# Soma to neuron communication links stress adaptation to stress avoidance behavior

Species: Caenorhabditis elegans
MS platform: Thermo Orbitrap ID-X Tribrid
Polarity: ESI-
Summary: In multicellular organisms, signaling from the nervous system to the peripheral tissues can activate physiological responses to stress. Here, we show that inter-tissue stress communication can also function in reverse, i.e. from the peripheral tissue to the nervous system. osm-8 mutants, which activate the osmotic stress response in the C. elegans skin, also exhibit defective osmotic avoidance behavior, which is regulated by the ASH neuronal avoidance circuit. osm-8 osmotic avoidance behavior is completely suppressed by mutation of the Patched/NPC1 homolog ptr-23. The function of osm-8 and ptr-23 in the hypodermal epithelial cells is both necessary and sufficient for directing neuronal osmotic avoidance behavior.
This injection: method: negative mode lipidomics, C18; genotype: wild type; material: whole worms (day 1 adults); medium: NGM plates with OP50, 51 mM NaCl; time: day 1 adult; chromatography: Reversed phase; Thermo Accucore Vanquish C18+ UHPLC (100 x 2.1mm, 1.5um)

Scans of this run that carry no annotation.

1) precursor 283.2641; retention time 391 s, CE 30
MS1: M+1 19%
#m/z,INTENSITY
283.2642,100
283.1973,1
283.3465,1

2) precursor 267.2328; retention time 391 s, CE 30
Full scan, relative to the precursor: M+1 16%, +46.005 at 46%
#m/z,INTENSITY
267.2328,100
56.3867,5

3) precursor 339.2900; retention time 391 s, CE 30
#m/z,INTENSITY
339.2887,100
145.8571,7

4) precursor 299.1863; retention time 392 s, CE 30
#m/z,INTENSITY
299.1887,100
59.0140,85
250.7761,36
194.2505,32

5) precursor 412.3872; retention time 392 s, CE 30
#m/z,INTENSITY
412.3883,100
59.0139,10
254.9142,6
81.0842,6
55.0242,6

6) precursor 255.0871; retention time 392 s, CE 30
#m/z,INTENSITY
255.2324,100
255.1969,12
255.1605,2
255.2598,1
255.1237,1

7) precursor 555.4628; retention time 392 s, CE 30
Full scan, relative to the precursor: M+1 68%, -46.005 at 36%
#m/z,INTENSITY
555.4650,100
169.1386,5
303.5362,5
70.5719,5
353.7396,5

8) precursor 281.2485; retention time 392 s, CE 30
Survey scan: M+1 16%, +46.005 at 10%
#m/z,INTENSITY
281.2486,100
237.1861,1

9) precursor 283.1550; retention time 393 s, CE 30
#m/z,INTENSITY
283.2642,100
283.1989,1
283.3465,1

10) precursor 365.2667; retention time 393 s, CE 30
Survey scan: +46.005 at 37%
#m/z,INTENSITY
283.2640,100
365.2682,27
207.9416,15
54.1078,14

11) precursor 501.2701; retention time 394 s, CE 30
#m/z,INTENSITY
59.0138,100
157.1987,42
113.0611,39
139.1287,38

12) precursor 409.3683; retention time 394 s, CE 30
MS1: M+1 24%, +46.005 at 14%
#m/z,INTENSITY
409.3715,100
73.4217,7
275.9754,6
70.4153,6
61.5900,6
151.6846,5
86.3250,5

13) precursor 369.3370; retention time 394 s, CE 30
#m/z,INTENSITY
323.3317,100
59.0138,90
247.8378,54
98.1040,52

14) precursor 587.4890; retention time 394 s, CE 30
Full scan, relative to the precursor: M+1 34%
#m/z,INTENSITY
215.7891,100
87.0090,98
83.4251,85
352.7355,82
142.6622,77

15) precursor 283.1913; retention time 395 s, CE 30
#m/z,INTENSITY
283.2643,100
283.1972,1

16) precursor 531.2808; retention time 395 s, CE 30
#m/z,INTENSITY
59.0141,100
443.4847,65
77.6935,59
70.6756,59
57.7520,58
66.7731,57
181.7400,56

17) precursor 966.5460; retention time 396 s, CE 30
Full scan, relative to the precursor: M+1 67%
#m/z,INTENSITY
141.0169,100
566.5645,5
510.0462,4

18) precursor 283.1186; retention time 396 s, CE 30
#m/z,INTENSITY
283.2642,100
282.2523,1
283.1976,1

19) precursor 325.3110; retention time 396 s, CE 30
#m/z,INTENSITY
325.3135,100
281.2489,14
206.7732,11
235.7680,9
55.9170,9
265.7932,8

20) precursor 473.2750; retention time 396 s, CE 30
#m/z,INTENSITY
59.0139,100
87.0090,34
208.5361,24
106.3866,23
84.2767,20
50.5818,19
83.1343,18

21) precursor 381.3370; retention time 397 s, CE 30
#m/z,INTENSITY
381.3411,100
197.6311,13
156.8648,13
279.1008,12
62.5810,11
173.4647,11

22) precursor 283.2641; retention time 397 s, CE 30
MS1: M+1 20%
#m/z,INTENSITY
283.2643,100
83.0500,1

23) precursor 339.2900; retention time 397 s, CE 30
#m/z,INTENSITY
339.2881,100
111.0445,7

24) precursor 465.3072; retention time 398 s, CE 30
#m/z,INTENSITY
59.0139,100
110.1028,40
80.9049,39
59.0584,37

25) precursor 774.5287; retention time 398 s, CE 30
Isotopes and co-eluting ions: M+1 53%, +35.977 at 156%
#m/z,INTENSITY
281.2480,100
295.2274,72
311.2223,20
166.7024,11
229.6917,11
119.3846,9

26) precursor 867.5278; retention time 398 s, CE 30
#m/z,INTENSITY
301.2150,100
741.8935,47
852.5896,46
679.6960,45
110.9632,44

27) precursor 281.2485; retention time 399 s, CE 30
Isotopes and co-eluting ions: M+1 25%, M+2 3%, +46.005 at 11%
#m/z,INTENSITY
281.2487,100
237.1864,1

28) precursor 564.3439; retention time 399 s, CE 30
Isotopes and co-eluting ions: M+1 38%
#m/z,INTENSITY
564.3447,100
346.1778,1
92.1122,1
191.9018,1
345.9162,1
67.9451,1
68.9036,1

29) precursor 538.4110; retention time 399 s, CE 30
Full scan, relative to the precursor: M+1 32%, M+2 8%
#m/z,INTENSITY
99.0086,100
100.0120,14
59.0137,1

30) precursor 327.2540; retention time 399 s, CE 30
#m/z,INTENSITY
327.2566,100
59.0138,34
184.9943,16

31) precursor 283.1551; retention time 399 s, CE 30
#m/z,INTENSITY
283.2641,100
283.1972,1
283.3466,1

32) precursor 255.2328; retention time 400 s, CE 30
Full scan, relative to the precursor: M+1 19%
#m/z,INTENSITY
255.2324,100
87.0084,1

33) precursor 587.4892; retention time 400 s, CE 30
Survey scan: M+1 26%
#m/z,INTENSITY
217.4530,100
248.4184,98
273.2239,86
243.6266,82
172.0882,80
108.1496,80

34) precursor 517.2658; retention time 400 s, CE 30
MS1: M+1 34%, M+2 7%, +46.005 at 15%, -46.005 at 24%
#m/z,INTENSITY
159.0846,100
59.0138,10
97.0657,5
91.0220,4
95.8670,3
292.9317,3
143.0697,3
348.3250,3
113.0603,3
61.0312,3

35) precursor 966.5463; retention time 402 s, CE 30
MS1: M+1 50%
#m/z,INTENSITY
141.0169,100
301.2184,9
810.5032,4
145.9346,3
701.2083,3
357.1929,3
121.9756,3

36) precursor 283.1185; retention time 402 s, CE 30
#m/z,INTENSITY
283.2643,100
282.2525,1
283.1969,1
283.1562,1

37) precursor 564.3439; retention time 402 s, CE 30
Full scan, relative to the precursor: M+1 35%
#m/z,INTENSITY
329.6559,100
338.2915,91
320.8913,80
92.0782,80

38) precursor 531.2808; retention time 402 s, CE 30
#m/z,INTENSITY
59.0138,100
368.6894,45
137.1810,39
299.1705,38
469.1233,36
121.0427,36
198.1744,35

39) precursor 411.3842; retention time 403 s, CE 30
#m/z,INTENSITY
411.3875,100
59.0138,12
55.9063,8
93.0068,6

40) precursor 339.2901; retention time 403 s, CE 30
#m/z,INTENSITY
339.2866,100
176.9270,9
216.2536,8
83.8687,8

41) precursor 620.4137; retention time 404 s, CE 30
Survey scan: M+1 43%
#m/z,INTENSITY
99.0087,100
620.4157,15
204.0014,10
486.8954,10

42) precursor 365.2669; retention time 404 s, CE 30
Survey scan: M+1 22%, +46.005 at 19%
#m/z,INTENSITY
283.2642,100
365.2664,14
268.1538,12
323.3160,12
52.9041,12

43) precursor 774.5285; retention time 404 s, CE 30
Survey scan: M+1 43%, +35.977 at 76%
#m/z,INTENSITY
295.2286,100
281.2494,79
140.0131,27
171.1030,24
291.1997,21
774.5281,20
309.2072,20
191.9482,19
209.1197,19

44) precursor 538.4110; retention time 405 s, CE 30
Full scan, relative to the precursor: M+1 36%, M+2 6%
#m/z,INTENSITY
99.0088,100
100.0120,1

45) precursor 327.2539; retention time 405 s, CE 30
#m/z,INTENSITY
327.2561,100
59.0139,54
57.0348,20

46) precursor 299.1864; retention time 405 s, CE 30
#m/z,INTENSITY
299.1888,100
59.0139,63
87.0087,34
217.0038,34
243.7453,31
290.2035,26
164.0098,25

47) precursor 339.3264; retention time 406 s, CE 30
#m/z,INTENSITY
339.3294,100
54.5459,16
108.6579,16
136.3296,16
59.0139,16
87.2814,14
68.1823,13

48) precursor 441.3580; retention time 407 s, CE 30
#m/z,INTENSITY
59.0138,100
75.0087,76
365.3398,49
220.0268,36
391.1283,36
295.7833,34
375.1960,33

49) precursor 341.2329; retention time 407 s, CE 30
#m/z,INTENSITY
341.2298,100
87.0088,34
59.0139,32
112.9857,29
235.7498,26
145.1723,25
253.1106,22

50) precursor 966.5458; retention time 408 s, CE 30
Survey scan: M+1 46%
#m/z,INTENSITY
141.0166,100
647.7462,8
800.2294,8
630.0664,8
206.1814,7

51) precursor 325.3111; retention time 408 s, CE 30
#m/z,INTENSITY
325.3146,100
59.0138,21
163.9279,15

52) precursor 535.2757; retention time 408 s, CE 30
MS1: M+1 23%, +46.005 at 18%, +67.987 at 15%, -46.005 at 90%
#m/z,INTENSITY
59.0139,100
113.0605,62
97.0659,54
170.9483,51
221.9790,46
57.0347,43
285.6933,42
274.2686,40

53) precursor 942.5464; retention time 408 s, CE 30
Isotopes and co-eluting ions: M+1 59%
#m/z,INTENSITY
141.0169,100
899.0302,7
439.1991,7
916.7254,6
628.6689,6
625.6292,6
208.2195,6

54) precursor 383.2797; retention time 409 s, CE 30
#m/z,INTENSITY
383.2778,100
87.0088,52
369.0435,40
225.1336,36

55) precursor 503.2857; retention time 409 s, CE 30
#m/z,INTENSITY
59.0139,100
113.0608,52
328.8151,34
116.9435,33
125.0634,31

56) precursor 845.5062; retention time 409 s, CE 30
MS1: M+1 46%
#m/z,INTENSITY
295.2281,100
277.2188,91
296.2328,66
301.2197,52
267.2340,48
420.2450,48
143.1604,47
433.6759,42
129.1523,42
95.9612,39

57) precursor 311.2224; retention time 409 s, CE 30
#m/z,INTENSITY
311.2224,100
57.9596,34

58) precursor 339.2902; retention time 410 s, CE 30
#m/z,INTENSITY
115.9219,100
172.1401,82
152.8304,82

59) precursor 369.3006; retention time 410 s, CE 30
#m/z,INTENSITY
59.0139,100
369.2961,95
99.0091,53
80.0515,52
71.8777,51
253.8233,48

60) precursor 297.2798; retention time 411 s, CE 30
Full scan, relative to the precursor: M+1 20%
#m/z,INTENSITY
297.2799,100
297.2437,8
297.3684,1

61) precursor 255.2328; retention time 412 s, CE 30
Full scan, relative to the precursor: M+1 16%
#m/z,INTENSITY
255.2324,100
87.0087,1

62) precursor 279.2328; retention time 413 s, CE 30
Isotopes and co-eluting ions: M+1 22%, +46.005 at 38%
#m/z,INTENSITY
279.2328,100
274.6818,9

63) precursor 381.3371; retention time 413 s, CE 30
#m/z,INTENSITY
381.3404,100
320.7290,14
67.0052,12
70.8974,12

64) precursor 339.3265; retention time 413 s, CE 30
#m/z,INTENSITY
339.3298,100
77.9212,16
87.0089,14

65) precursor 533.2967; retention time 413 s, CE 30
#m/z,INTENSITY
361.1337,100
59.0141,47
244.9634,31
311.1411,27

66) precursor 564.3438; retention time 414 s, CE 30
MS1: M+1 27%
#m/z,INTENSITY
564.3451,100
504.2163,70
505.2102,17
70.8106,11
295.4923,11
171.7287,11

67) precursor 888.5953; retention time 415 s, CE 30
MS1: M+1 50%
#m/z,INTENSITY
295.2646,100
293.2131,82
319.2284,35
843.0807,31

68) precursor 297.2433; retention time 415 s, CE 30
#m/z,INTENSITY
297.2428,100
87.0738,4

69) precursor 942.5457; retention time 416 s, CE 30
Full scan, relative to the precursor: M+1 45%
#m/z,INTENSITY
141.0168,100
224.2745,4
301.2190,3
271.8716,3
501.7127,3
516.7944,3
122.1370,3
297.7792,3

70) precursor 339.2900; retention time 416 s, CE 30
#m/z,INTENSITY
339.2854,100
83.9808,9
202.1424,9
232.8744,8
206.2558,8
64.0480,8
83.8980,7

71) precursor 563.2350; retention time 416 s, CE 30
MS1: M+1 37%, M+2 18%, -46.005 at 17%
#m/z,INTENSITY
503.2149,100
504.2169,7
306.7856,4
257.9593,4
236.2570,4

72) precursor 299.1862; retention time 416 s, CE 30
#m/z,INTENSITY
299.1895,100
59.0139,90
87.0090,69
97.0657,37

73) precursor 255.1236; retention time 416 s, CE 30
#m/z,INTENSITY
255.2325,100
255.1969,11
255.2597,2
255.1604,1
255.1240,1

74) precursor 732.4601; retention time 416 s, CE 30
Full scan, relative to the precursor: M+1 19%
#m/z,INTENSITY
301.2188,100
277.2181,100
275.2033,56
119.8717,35

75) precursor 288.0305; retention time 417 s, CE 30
#m/z,INTENSITY
59.0138,100
227.9734,15
203.9727,9
185.9625,5
228.9822,5
260.7520,2
56.9758,2

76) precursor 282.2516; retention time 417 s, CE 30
#m/z,INTENSITY
282.2520,100
63.5578,7
83.0503,7
99.1046,6

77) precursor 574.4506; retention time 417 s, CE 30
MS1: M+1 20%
#m/z,INTENSITY
574.4519,100
63.8284,5
485.6875,4
259.4392,4
69.1695,4

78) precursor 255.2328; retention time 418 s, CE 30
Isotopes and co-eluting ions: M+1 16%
#m/z,INTENSITY
255.2324,100
87.0087,1

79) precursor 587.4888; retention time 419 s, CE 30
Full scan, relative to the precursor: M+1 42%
#m/z,INTENSITY
448.3007,100
229.4915,15
78.8413,14
228.7124,14
259.3274,14
265.9962,13
67.2483,13

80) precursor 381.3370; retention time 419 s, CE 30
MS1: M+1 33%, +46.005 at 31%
#m/z,INTENSITY
381.3403,100
199.8171,9
325.8124,9
309.2803,9
236.8854,8

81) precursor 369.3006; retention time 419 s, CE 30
#m/z,INTENSITY
369.2983,100
59.0138,68
99.0088,42
67.9769,32
174.8528,26
173.2101,26

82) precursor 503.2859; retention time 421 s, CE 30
#m/z,INTENSITY
59.0139,100
113.0612,55
93.9577,41
133.9699,34

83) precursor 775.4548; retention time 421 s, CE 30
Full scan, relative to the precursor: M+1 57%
#m/z,INTENSITY
301.2175,100
279.2324,94
775.4562,42
257.2277,21
302.2224,10
110.9854,9
277.2208,8
342.1100,8
265.2173,7

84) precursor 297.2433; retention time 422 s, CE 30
#m/z,INTENSITY
297.2437,100
87.0085,5

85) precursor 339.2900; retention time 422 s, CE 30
#m/z,INTENSITY
339.2851,100
77.1385,6

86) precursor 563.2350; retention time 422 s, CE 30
#m/z,INTENSITY
503.2132,100
513.4843,42
235.7287,39
68.0891,36
254.7486,36
238.1376,35
408.8413,34
260.1924,34
62.9960,32

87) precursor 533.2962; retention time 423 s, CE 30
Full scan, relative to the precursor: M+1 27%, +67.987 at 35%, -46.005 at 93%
#m/z,INTENSITY
59.0140,100
173.6502,94
208.1172,79
112.9847,79
251.4841,77
74.1578,74
243.3700,74

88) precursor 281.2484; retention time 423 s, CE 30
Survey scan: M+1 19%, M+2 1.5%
#m/z,INTENSITY
281.2486,100
237.1857,1

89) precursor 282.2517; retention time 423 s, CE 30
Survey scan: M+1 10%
#m/z,INTENSITY
282.2517,100
57.0344,8

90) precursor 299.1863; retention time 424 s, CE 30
#m/z,INTENSITY
299.1893,100
59.0140,76
87.0089,58
113.0611,34
112.9136,27
135.0300,26
82.0696,25
287.3351,25
164.9908,24

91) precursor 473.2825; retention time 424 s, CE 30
#m/z,INTENSITY
473.2815,100
59.0138,41
99.0457,10
78.9975,8
457.6768,7
182.0463,7
158.8861,6

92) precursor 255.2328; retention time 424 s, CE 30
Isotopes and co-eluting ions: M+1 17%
#m/z,INTENSITY
255.2324,100
87.0087,1

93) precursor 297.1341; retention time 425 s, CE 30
#m/z,INTENSITY
297.2799,100
297.2429,12
296.2648,1
297.1749,1

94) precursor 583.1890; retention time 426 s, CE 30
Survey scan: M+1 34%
#m/z,INTENSITY
293.0706,100
225.0078,25
361.1356,13
316.7907,10
509.2305,10
92.9015,9

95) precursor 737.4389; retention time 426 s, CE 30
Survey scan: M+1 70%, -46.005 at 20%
#m/z,INTENSITY
301.2185,100
241.2176,76
737.4477,74
527.2469,33
275.2020,28
257.2293,27
326.0977,23
122.0143,22

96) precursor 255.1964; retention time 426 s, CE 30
#m/z,INTENSITY
255.2324,100
255.1968,13
255.2601,1
255.1626,1

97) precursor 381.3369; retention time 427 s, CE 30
#m/z,INTENSITY
381.3423,100
124.9342,12
263.3087,11

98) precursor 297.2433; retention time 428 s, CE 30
#m/z,INTENSITY
297.2798,100
297.2445,5
297.3669,1

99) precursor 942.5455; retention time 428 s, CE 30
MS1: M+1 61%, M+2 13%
#m/z,INTENSITY
141.0168,100
618.4559,4
242.1671,4
195.5483,4

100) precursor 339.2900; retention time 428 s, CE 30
#m/z,INTENSITY
339.2857,100
59.0136,9
50.9705,9
218.7535,9
